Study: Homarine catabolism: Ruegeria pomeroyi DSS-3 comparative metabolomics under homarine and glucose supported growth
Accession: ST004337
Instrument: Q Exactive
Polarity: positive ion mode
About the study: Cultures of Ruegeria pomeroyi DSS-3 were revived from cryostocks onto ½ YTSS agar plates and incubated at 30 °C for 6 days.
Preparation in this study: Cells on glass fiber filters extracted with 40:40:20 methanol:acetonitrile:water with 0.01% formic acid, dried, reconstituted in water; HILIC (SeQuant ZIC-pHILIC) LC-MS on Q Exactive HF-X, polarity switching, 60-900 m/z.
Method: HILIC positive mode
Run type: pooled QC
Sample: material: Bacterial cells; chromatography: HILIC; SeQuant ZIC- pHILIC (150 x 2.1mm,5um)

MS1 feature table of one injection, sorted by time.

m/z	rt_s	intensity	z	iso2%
443.0576	560	2.7e4	-	-
100.1124	560	3.7e4	-	-
421.5485	560	3.5e4	-	-
500.0540	560	1.9e4	-	-
525.5566	560	1.8e4	-	-
447.0514	561	8.0e4	-	-
470.5578	561	2.0e4	-	-
124.1119	561	1.8e4	-	-
873.0742	561	1.2e5	-	-
283.0496	561	1.1e5	-	-
312.5466	561	6.0e4	-	-
313.5452	561	3.7e4	-	-
60.0581	561	9.6e4	-	-
138.0912	561	6.4e4	-	-
714.5642	561	4.9e4	-	-
708.0727	561	4.2e4	-	-
314.5438	561	1.9e4	-	-
605.0623	561	1.2e5	-	-
165.0545	562	3.1e4	-	-
106.0527	562	2.9e4	-	-
474.5522	562	1.9e4	-	-
88.1125	562	1.3e5	-	-
603.0651	563	5.5e4	-	-
397.0441	563	3.9e4	-	-
877.0686	563	5.8e4	1	-
712.5669	563	5.4e4	-	-
449.0483	563	4.2e4	-	-
710.5703	563	2.2e4	-	-
577.5628	563	1.9e4	-	-
872.5732	563	2.1e4	-	-
201.0918	563	2.1e4	-	-
182.0810	563	1.1e5	1	-
658.0660	563	8.4e4	-	-
392.0512	563	3.5e4	-	-
106.0527	563	2.7e4	-	-
90.0611	563	1.8e4	-	-
556.0537	564	1.3e5	-	-
341.0447	564	5.1e4	-	-
610.0554	564	3.2e4	-	-
869.0789	564	2.2e4	-	-
234.0407	564	1.8e4	-	-
495.0624	564	5.9e4	-	-
159.1147	564	3.0e4	-	-
607.0593	564	1.2e5	-	-
311.5480	564	5.9e4	-	-
505.0477	564	3.1e4	-	-
120.0957	564	2.4e4	-	-
73.0347	564	1.9e4	-	-
445.0544	565	8.1e4	-	-
310.5496	565	3.9e4	-	-
226.9843	565	1.8e4	-	-
367.5469	565	2.4e4	-	-
114.0551	565	2.1e4	-	-
105.0905	565	3.1e4	-	-
142.1225	565	1.8e4	-	-
420.5501	565	5.6e4	-	-
554.5564	565	4.6e4	-	-
471.5565	565	2.6e4	-	-
313.1428	565	2.5e4	-	-
145.0971	565	2.1e4	-	-
104.0372	565	2.0e4	-	-
551.5602	566	3.8e4	-	-
817.0747	566	2.4e4	-	-
473.5534	566	2.2e4	-	-
291.1182	566	6.9e4	-	-
557.0526	566	6.2e4	-	-
713.5654	566	4.3e4	-	-
873.5719	566	3.6e4	-	-
394.0482	566	2.6e4	-	-
84.0642	566	9.6e4	-	-
136.0756	566	5.1e4	-	-
819.0713	566	2.8e4	-	-
120.0955	566	2.2e4	-	-
287.0437	566	1.2e5	-	-
125.1189	566	1.8e4	-	-
157.0971	566	1.8e4	-	-
710.5693	567	2.0e4	-	-
256.2631	567	1.9e4	-	-
875.0713	567	1.1e5	-	-
553.5577	567	6.0e4	-	-
76.1034	567	5.7e4	-	-
270.1478	567	5.3e4	-	-
722.0154	567	3.6e4	-	-
363.5529	567	2.0e4	-	-
660.0631	567	8.1e4	-	-
608.0583	567	6.6e4	-	-
116.0901	567	3.4e4	-	-
141.0665	567	3.0e4	-	-
821.0688	567	2.9e4	-	-
160.5620	567	2.0e4	-	-
153.0736	567	1.9e4	-	-
733.9949	567	1.9e4	-	-
874.0728	568	1.2e5	-	-
230.0467	568	2.9e4	-	-
872.5741	568	2.5e4	-	-
718.0579	568	1.4e5	-	-
876.0703	568	8.4e4	-	-
870.0779	568	4.7e4	-	-
279.1005	568	1.1e5	1	-
141.1133	568	1.0e5	-	-
284.0985	568	1.0e5	-	-
195.1208	568	6.5e4	-	-
417.5544	568	5.3e4	-	-
289.0407	568	3.8e4	-	-
715.5625	568	3.2e4	-	-
457.1115	568	2.1e4	-	-
154.0442	568	1.8e4	-	-
395.0470	568	1.0e5	-	-
366.5483	568	3.8e4	-	-
102.0553	568	2.8e4	-	-
209.9872	568	1.9e4	-	-
548.0650	569	1.8e4	-	-
152.0565	569	8.6e4	-	-
364.5514	569	3.3e4	-	-
558.0506	569	3.1e4	-	-
145.0623	569	3.0e4	-	-
142.0860	569	1.8e4	-	-
95.0244	569	1.0e5	-	-
823.0653	569	2.2e4	-	-
418.5529	570	8.8e4	-	-
71.0377	570	3.6e4	-	-
226.1797	570	1.9e4	-	-
135.1015	570	1.9e4	-	-
872.0758	570	1.1e5	-	-
339.0480	570	1.1e5	-	-
606.0611	570	9.6e4	-	-
249.1959	570	3.2e4	-	-
363.5528	570	2.6e4	-	-
471.5566	570	2.4e4	-	-
161.6244	570	2.0e4	-	-
199.1803	570	1.9e4	-	-
128.0706	570	1.8e4	-	-
205.1180	570	8.5e4	-	-
503.0504	570	8.4e4	-	-
169.0720	570	6.0e4	-	-
552.5585	570	4.4e4	-	-
714.0285	570	3.3e4	-	-
389.0558	570	8.3e4	-	-
662.0598	570	6.9e4	-	-
106.0528	570	2.7e4	-	-
314.5435	570	2.1e4	-	-
716.5609	570	2.0e4	-	-
158.9809	570	1.8e4	-	-
88.1125	571	1.2e5	-	-
609.0563	571	6.8e4	-	-
604.0639	571	6.1e4	-	-
183.0740	571	2.3e4	-	-
550.5616	571	1.9e4	-	-
723.0513	571	6.7e4	-	-
555.5548	571	3.0e4	1	-
874.5696	571	2.9e4	-	-
95.0188	571	2.6e4	-	-
183.0345	571	2.4e4	-	-
226.9834	571	2.2e4	-	-
343.0410	571	1.8e4	-	-
198.1277	571	1.8e4	-	-
171.0761	571	8.1e4	-	-
131.0532	571	4.4e4	-	-
472.5547	571	3.2e4	-	-
500.0541	571	2.1e4	-	-
163.0957	571	1.4e5	-	-
442.0592	571	1.2e5	-	-
656.0688	571	4.8e4	-	-
664.0564	571	4.2e4	-	-
213.0938	571	2.3e4	-	-
724.0120	571	2.0e4	-	-
239.0691	572	9.6e4	-	-
126.0550	572	3.1e4	-	-
875.5683	572	2.5e4	-	-
103.0869	572	1.9e4	-	-
181.9988	572	2.3e4	-	-
141.0004	572	5.9e4	-	-
610.0549	572	2.5e4	-	-
337.0509	573	6.2e4	-	-
345.0023	573	2.5e4	-	-
716.0241	573	7.0e4	-	-
97.0764	573	6.0e4	-	-
232.0436	573	3.5e4	-	-
341.0083	573	1.8e4	-	-
159.0762	573	4.4e4	-	-
146.0694	573	4.1e4	-	-
366.5486	573	3.6e4	-	-
156.0323	573	2.3e4	-	-
498.0564	573	2.0e4	-	-
93.0406	574	3.5e4	-	-
823.0653	574	2.2e4	-	-
213.0938	574	2.0e4	-	-
711.5683	574	2.8e4	-	-
416.5561	574	3.6e4	-	-
60.0673	574	2.3e4	-	-
183.9958	574	2.2e4	-	-
452.0444	574	2.8e4	-	-
161.1998	574	2.0e4	-	-
234.0406	574	2.0e4	-	-
873.5722	574	2.0e4	-	-
93.0218	575	5.5e4	-	-
166.0861	575	3.4e4	-	-
314.5441	575	1.9e4	-	-
60.0581	575	1.1e5	-	-
152.0564	575	3.3e4	-	-
